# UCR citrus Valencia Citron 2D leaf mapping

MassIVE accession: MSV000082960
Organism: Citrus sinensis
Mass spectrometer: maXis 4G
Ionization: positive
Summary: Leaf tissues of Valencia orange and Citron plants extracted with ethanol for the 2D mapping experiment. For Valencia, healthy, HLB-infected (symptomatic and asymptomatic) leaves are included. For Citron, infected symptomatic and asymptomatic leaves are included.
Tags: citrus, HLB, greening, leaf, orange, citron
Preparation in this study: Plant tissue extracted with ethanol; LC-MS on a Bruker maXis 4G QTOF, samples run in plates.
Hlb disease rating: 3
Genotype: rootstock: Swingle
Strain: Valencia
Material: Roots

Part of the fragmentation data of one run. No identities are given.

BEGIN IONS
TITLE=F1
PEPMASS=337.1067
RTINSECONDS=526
188.973 39
219.996 61
222.931 63
249.120 56
258.996 54
273.004 78
273.926 71
276.909 34
284.852 49
292.953 34
300.893 68
300.934 68
301.916 59
310.881 49
310.918 85
318.874 100
322.890 54
334.919 73
END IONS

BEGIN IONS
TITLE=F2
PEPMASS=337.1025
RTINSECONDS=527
83.086 12
101.026 7
121.100 8
211.087 7
220.881 8
231.927 10
261.024 7
271.004 8
272.880 15
276.934 8
288.888 12
288.951 10
300.897 10
301.870 12
312.931 8
317.371 13
333.938 8
337.105 100
END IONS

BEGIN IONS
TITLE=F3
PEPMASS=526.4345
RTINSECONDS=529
133.081 15
147.097 7
177.109 9
200.943 8
327.200 100
328.204 9
350.876 7
360.838 7
398.837 9
420.337 6
422.285 7
437.090 6
445.298 6
461.519 7
467.788 10
472.971 9
509.409 20
510.398 12
END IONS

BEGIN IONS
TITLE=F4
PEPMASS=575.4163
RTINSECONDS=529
135.968 6
159.027 7
303.830 7
306.833 10
322.856 7
345.238 7
377.316 7
386.109 8
395.426 7
407.857 8
419.368 7
436.830 6
452.715 8
487.992 8
507.840 6
508.768 7
514.772 7
575.413 100
END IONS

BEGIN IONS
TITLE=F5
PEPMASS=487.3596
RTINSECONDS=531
176.992 5
226.896 6
229.080 11
264.077 5
283.895 5
311.885 8
312.069 9
344.246 5
384.191 7
395.816 6
409.797 8
410.845 6
417.306 7
427.829 5
429.333 7
431.988 5
447.871 7
487.362 100
END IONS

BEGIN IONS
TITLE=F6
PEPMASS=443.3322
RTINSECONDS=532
210.950 7
228.070 7
282.029 5
284.856 5
288.899 5
300.092 8
326.298 8
361.141 5
374.343 5
397.843 4
405.498 6
423.861 5
427.024 6
436.039 4
439.315 7
441.213 5
441.325 5
443.334 100
END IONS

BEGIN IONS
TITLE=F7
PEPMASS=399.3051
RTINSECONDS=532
153.080 7
224.930 7
241.938 9
283.112 8
290.887 11
291.892 9
321.385 8
325.350 8
332.892 8
345.878 7
349.392 10
350.367 9
366.875 7
367.857 10
368.905 13
379.859 7
379.932 8
399.308 100
END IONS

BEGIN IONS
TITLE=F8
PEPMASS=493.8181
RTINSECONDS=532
250.156 16
257.164 11
308.697 9
322.705 9
329.217 12
330.226 9
339.220 13
354.904 13
403.654 11
413.316 14
419.010 9
434.794 9
436.947 12
457.310 9
465.448 9
468.877 9
474.714 9
493.822 100
END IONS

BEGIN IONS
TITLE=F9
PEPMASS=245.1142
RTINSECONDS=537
80.944 11
131.049 11
147.044 11
148.041 11
177.049 12
189.051 22
196.018 11
200.925 10
201.041 11
209.954 14
211.943 10
212.151 23
221.142 12
227.095 11
230.914 14
243.100 13
243.242 10
245.115 100
END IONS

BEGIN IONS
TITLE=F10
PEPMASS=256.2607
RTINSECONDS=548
116.102 3
148.089 3
149.903 3
189.057 3
189.908 4
200.942 4
202.162 3
213.110 4
213.923 6
216.035 4
217.046 3
227.931 3
233.899 5
247.035 3
250.933 6
252.913 4
252.948 6
256.262 100
END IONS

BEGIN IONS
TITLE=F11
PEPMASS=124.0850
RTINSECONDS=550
84.959 27
107.063 5
109.032 6
115.963 4
124.086 100
END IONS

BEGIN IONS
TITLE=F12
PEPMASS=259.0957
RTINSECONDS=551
135.043 5
161.056 8
163.037 5
198.923 7
201.051 8
203.055 5
205.041 5
212.921 5
217.045 6
220.926 5
227.064 5
234.938 7
236.935 7
243.109 8
244.087 7
252.949 18
253.946 6
259.097 100
END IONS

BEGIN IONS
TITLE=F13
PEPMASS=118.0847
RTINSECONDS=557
99.973 8
118.084 100
END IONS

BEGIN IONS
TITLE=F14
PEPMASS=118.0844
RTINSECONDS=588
76.933 5
118.086 100
END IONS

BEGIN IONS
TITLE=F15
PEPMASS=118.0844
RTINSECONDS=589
103.943 5
118.084 100
END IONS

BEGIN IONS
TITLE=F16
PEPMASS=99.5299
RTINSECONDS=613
88.001 38
90.673 27
97.009 100
END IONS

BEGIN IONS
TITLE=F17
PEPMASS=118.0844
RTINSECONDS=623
76.932 7
118.085 100
END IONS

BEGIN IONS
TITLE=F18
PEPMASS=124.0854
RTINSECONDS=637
84.961 2
115.964 1
124.086 100
END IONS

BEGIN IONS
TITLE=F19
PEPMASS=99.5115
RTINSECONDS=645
88.004 48
97.010 100
END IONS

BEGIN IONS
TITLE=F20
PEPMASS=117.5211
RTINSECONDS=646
94.945 100
END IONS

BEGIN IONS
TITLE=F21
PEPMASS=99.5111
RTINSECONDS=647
88.022 53
97.008 89
97.488 44
99.512 100
END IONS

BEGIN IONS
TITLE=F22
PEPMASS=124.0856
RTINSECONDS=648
83.059 1
124.085 100
END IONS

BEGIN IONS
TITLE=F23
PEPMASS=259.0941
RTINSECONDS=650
176.956 7
188.064 5
192.879 5
202.018 5
203.049 7
203.095 10
211.882 8
213.097 6
217.049 18
226.954 5
227.070 9
229.049 22
234.900 9
235.889 9
235.939 6
252.951 9
253.912 7
259.097 100
END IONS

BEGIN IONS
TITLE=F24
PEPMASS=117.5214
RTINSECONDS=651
89.888 100
END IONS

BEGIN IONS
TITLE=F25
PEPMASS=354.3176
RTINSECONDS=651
77.022 7
80.946 7
177.894 8
220.932 6
272.847 9
273.829 7
280.817 6
296.297 6
302.278 12
303.263 11
308.899 7
313.293 8
313.839 11
329.281 7
331.305 24
332.308 16
352.349 9
354.316 100
END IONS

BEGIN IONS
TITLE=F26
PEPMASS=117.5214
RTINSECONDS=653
94.946 100
END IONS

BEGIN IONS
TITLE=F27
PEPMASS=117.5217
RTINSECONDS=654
74.934 100
102.959 65
115.961 58
END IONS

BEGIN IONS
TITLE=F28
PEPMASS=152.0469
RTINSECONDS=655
79.993 24
109.076 13
120.053 5
124.086 24
128.016 9
152.046 100
END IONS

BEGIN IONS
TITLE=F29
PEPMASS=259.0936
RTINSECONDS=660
141.098 9
147.970 8
161.062 10
162.904 8
162.998 7
174.077 7
201.039 7
203.070 8
211.922 6
215.069 8
219.068 7
225.895 6
229.047 19
235.895 18
237.890 8
238.986 7
244.065 12
259.095 100
END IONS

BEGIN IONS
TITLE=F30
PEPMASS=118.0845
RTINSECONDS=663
76.934 4
94.943 6
97.016 10
118.084 100
END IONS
